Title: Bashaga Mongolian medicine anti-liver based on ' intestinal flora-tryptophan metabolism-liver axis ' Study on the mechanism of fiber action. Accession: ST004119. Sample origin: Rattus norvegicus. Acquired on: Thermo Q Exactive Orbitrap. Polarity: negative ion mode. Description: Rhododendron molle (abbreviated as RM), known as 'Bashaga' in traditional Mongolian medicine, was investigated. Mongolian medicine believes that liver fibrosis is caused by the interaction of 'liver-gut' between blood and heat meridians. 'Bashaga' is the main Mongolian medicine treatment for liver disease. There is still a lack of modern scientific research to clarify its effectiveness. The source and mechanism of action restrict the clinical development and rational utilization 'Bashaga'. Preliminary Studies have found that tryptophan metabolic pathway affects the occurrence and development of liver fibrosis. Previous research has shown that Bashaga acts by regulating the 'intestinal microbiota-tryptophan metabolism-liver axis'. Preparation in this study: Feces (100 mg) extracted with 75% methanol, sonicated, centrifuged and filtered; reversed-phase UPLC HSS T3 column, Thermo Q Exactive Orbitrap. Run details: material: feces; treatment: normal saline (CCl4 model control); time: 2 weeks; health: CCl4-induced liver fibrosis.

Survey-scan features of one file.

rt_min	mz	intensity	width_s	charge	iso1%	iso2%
10.05	384.7661	3.7e4	17	-	-	-
10.05	297.9226	3.1e4	41	-	-	-
10.09	365.2369	3.8e5	17	1	20	-
10.09	229.9157	5.2e4	90	-	-	-
10.09	189.8503	5.1e4	62	-	-	-
10.09	365.9103	3.4e4	32	-	-	-
10.09	537.9003	3.1e4	26	-	-	-
10.09	380.9003	2.9e4	47	-	-	-
10.09	403.8521	2.8e4	21	-	-	-
10.09	494.8169	2.7e4	11	-	-	-
10.12	378.3013	4.6e5	9	-	-	-
10.12	434.2733	3.8e5	9	-	-	-
10.12	499.3100	1.9e5	26	-	-	-
10.12	129.9352	1.6e5	17	-	-	-
10.12	211.9140	5.3e4	36	-	-	-
10.12	475.3430	4.6e4	11	-	-	-
10.12	157.0108	3.6e4	19	-	-	-
10.12	244.0044	3.3e4	24	-	-	-
10.12	121.9034	2.8e4	15	-	-	-
10.16	512.1357	3.0e5	9	-	-	-
10.16	481.2992	1.1e5	21	1	32	-
10.16	479.2836	6.3e4	26	-	-	-
10.16	294.8307	3.6e4	17	-	-	-
10.16	138.0186	3.2e4	36	-	-	-
10.19	446.1323	3.6e5	9	-	-	-
10.19	327.2330	2.0e5	9	-	-	-
10.19	488.0747	1.3e5	9	-	-	-
10.19	215.0015	8.1e4	32	-	-	-
10.19	117.0180	3.9e4	56	-	-	-
10.23	571.2888	1.6e5	26	1	26	-
10.23	214.8588	1.1e5	75	-	-	-
10.23	295.9224	1.1e5	71	-	-	-
10.23	519.2785	9.1e4	26	1	28	-
10.23	316.7787	7.9e4	30	-	-	-
10.23	212.9103	7.4e4	39	-	-	-
10.23	433.3321	7.2e4	9	-	-	-
10.23	500.3135	6.2e4	19	-	-	-
10.23	507.2724	6.1e4	11	-	-	-
10.23	191.1070	5.7e4	62	-	-	-
10.23	200.8507	4.1e4	30	-	-	-
10.23	410.8606	3.6e4	24	-	-	-
10.23	398.8865	3.5e4	13	-	-	-
10.23	352.9056	3.5e4	17	-	-	-
10.23	159.9854	2.8e4	19	-	-	-
10.27	372.1165	4.0e5	6	-	-	-
10.27	437.3273	3.9e5	9	-	-	-
10.27	491.2473	2.5e5	9	-	-	-
10.27	438.1199	2.4e5	6	-	-	-
10.27	427.2984	2.2e5	9	-	-	-
10.27	352.2856	1.8e5	9	-	-	-
10.27	431.3167	8.9e4	13	-	-	-
10.27	760.5556	5.4e4	11	-	-	-
10.27	199.9110	4.6e4	24	-	-	-
10.27	130.0399	4.2e4	47	-	-	-
10.27	117.9314	4.1e4	11	-	-	-
10.27	219.8718	4.1e4	24	-	-	-
10.27	669.5086	3.7e4	17	-	-	-
10.27	106.0398	3.5e4	43	-	-	-
10.27	142.0400	3.3e4	51	-	-	-
10.27	408.7904	3.1e4	15	-	-	-
10.27	321.2199	3.1e4	15	-	-	-
10.27	317.7788	3.0e4	24	-	-	-
10.30	299.2590	2.7e5	11	-	-	-
10.30	257.8463	1.2e5	32	-	-	-
10.30	413.8814	8.2e4	30	-	-	-
10.30	323.8132	6.3e4	28	-	-	-
10.30	341.8239	4.3e4	17	-	-	-
10.30	575.4676	4.2e4	9	-	-	-
10.30	378.7536	4.1e4	24	-	-	-
10.30	208.8244	4.1e4	13	-	-	-
10.30	145.0497	3.9e4	17	-	-	-
10.34	285.2435	3.3e5	9	1	21	-
10.34	439.1577	2.4e5	6	-	-	-
10.34	284.8412	2.2e5	28	-	-	-
10.34	699.3197	2.1e5	11	1	37	-
10.34	217.8534	1.8e5	90	-	-	-
10.34	589.4474	1.6e5	53	-	-	-
10.34	253.1444	1.1e5	92	-	-	-
10.34	293.2123	1.1e5	11	-	-	-
10.34	193.0863	1.0e5	56	-	-	-
10.34	136.8619	8.8e4	17	-	-	-
10.34	474.1261	8.5e4	9	-	-	-
10.34	254.8517	6.9e4	28	-	-	-
10.34	171.9460	6.8e4	15	-	-	-
10.34	235.8436	6.7e4	39	-	-	-
10.34	157.9697	6.5e4	13	-	-	-
10.34	224.8030	3.2e4	11	-	-	-
10.34	182.0063	3.2e4	75	-	-	-
10.34	131.0702	3.1e4	32	-	-	-
10.34	481.8688	2.9e4	17	-	-	-
10.34	129.0545	2.7e4	64	-	-	-
10.37	115.9153	9.2e4	30	-	-	-
10.37	461.3641	7.3e4	17	-	-	-
10.37	316.9211	3.2e4	30	-	-	-
10.37	245.0027	3.1e4	17	-	-	-
10.37	443.3166	2.9e4	13	-	-	-
10.37	140.9794	2.7e4	32	-	-	-
10.41	432.1608	4.3e5	11	-	-	-
10.41	401.1635	3.9e5	6	-	-	-
10.41	419.1531	2.9e5	9	-	-	-
10.41	389.3063	6.8e4	9	-	-	-
10.41	257.8565	6.6e4	30	-	-	-
10.41	426.8007	5.7e4	11	-	-	-
10.44	256.8462	4.0e5	34	-	-	-
10.44	495.2787	2.5e5	21	1	35	-
10.44	184.9151	1.6e5	92	-	-	-
10.44	116.9307	1.2e5	62	-	-	-
10.44	571.0704	8.4e4	9	-	-	-
10.44	371.8610	7.5e4	9	-	-	-
10.44	137.0091	4.5e4	17	-	-	-
10.44	285.8414	4.3e4	26	-	-	-
10.44	136.9086	4.0e4	6	-	-	-
10.48	393.3204	2.4e5	9	-	-	-
10.48	267.9280	2.0e5	36	-	-	-
10.48	222.8404	2.0e5	32	-	-	-
10.48	590.4504	9.5e4	34	-	-	-
10.48	218.8522	6.8e4	17	-	-	-
10.48	342.8725	5.8e4	28	-	-	-
10.48	321.0435	5.1e4	21	-	-	-
10.48	367.9063	4.0e4	60	-	-	-
10.48	202.8568	3.9e4	21	-	-	-
10.52	101.9324	4.8e5	39	-	-	-
10.52	310.2386	9.4e4	11	-	-	-
10.52	304.9372	5.9e4	28	-	-	-
10.52	116.9335	5.0e4	28	-	-	-
10.52	310.8416	3.7e4	21	-	-	-
10.52	335.9153	3.4e4	34	-	-	-
10.55	455.3164	1.7e5	6	-	-	-
10.55	517.2617	1.3e5	11	-	-	-
10.55	346.9970	9.6e4	19	-	-	-
10.55	306.9192	6.8e4	17	-	-	-
10.55	486.9032	6.7e4	19	-	-	-
10.55	438.9318	6.7e4	36	-	-	-
10.55	116.9606	5.3e4	34	-	-	-
10.59	194.9051	4.5e5	9	-	-	-
10.59	440.0745	4.2e5	9	-	-	-
10.59	353.9543	3.9e5	11	-	-	-
10.59	442.0712	3.9e5	9	-	-	-
10.59	384.9355	3.7e5	11	-	-	-
10.59	180.9722	3.6e5	11	-	-	-
10.59	452.9230	3.6e5	11	-	-	-
10.59	160.0240	3.6e5	13	-	-	-
10.59	497.2947	3.5e5	11	1	46	-
10.59	285.9669	3.3e5	13	-	-	-
10.59	447.1457	3.0e5	9	-	-	-
10.59	231.9313	2.9e5	109	-	-	-
10.59	408.1611	2.7e5	15	-	-	-
10.59	301.0330	2.7e5	13	-	-	-
10.59	424.1562	2.3e5	15	-	-	-
10.59	187.9410	2.3e5	17	-	-	-
10.59	414.1268	2.2e5	11	-	-	-
10.59	520.9102	2.1e5	11	-	-	-
10.59	115.9151	2.1e5	15	-	-	-
10.59	329.0281	1.9e5	15	-	-	-
10.59	466.1665	1.7e5	11	-	-	-
10.59	328.0520	1.7e5	13	-	-	-
10.59	209.0661	1.6e5	47	-	-	-
10.59	421.9415	1.6e5	9	-	-	-
10.59	176.8424	1.4e5	26	-	-	-
10.59	489.9294	1.2e5	6	-	-	-
10.59	136.0254	1.1e5	13	-	-	-
10.59	180.8393	1.1e5	15	-	-	-
10.59	469.9126	9.5e4	19	-	-	-
10.59	396.1376	8.9e4	9	-	-	-
10.59	216.9441	8.4e4	9	-	-	-
10.59	171.9096	4.6e4	11	-	-	-
10.59	431.1931	4.4e4	24	-	-	-
10.59	217.9790	3.1e4	34	-	-	-
10.59	139.0025	2.9e4	17	-	-	-
10.59	610.4751	2.8e4	19	-	-	-
10.59	297.1526	2.8e4	17	-	-	-
10.59	251.0924	2.7e4	40	-	-	-
10.59	116.0341	2.7e4	26	-	-	-
10.62	195.9968	4.7e5	41	-	-	-
10.62	181.0709	2.6e5	75	-	-	-
10.62	279.2329	2.5e5	9	-	-	-
10.62	356.0469	1.8e5	11	-	-	-
10.62	396.8909	1.7e5	11	-	-	-
10.62	199.8504	1.6e5	62	-	-	-
10.62	469.2572	1.5e5	30	-	-	-
10.62	116.9229	1.5e5	43	-	-	-
10.62	263.9849	1.3e5	19	-	-	-
10.62	328.9040	1.0e5	13	-	-	-
10.62	237.0613	1.0e5	81	-	-	-
10.62	427.1626	8.6e4	9	-	-	-
10.62	331.0253	8.5e4	15	-	-	-
10.62	116.9617	8.2e4	13	-	-	-
10.62	152.8857	6.6e4	11	-	-	-
10.62	331.9726	6.5e4	13	-	-	-
10.62	115.9535	6.4e4	15	-	-	-
10.66	781.3045	2.0e5	11	1	65	-
10.66	265.9506	1.9e5	60	-	-	-
10.66	333.9382	1.6e5	60	-	-	-
10.66	178.8424	1.3e5	15	-	-	-
10.66	499.3039	1.1e5	11	-	-	-
10.66	462.1414	8.9e4	11	-	-	-
10.66	507.3146	8.9e4	30	-	-	-
10.66	238.9314	8.8e4	21	-	-	-
10.66	401.9254	8.7e4	51	-	-	-
10.66	137.0094	7.6e4	9	-	-	-
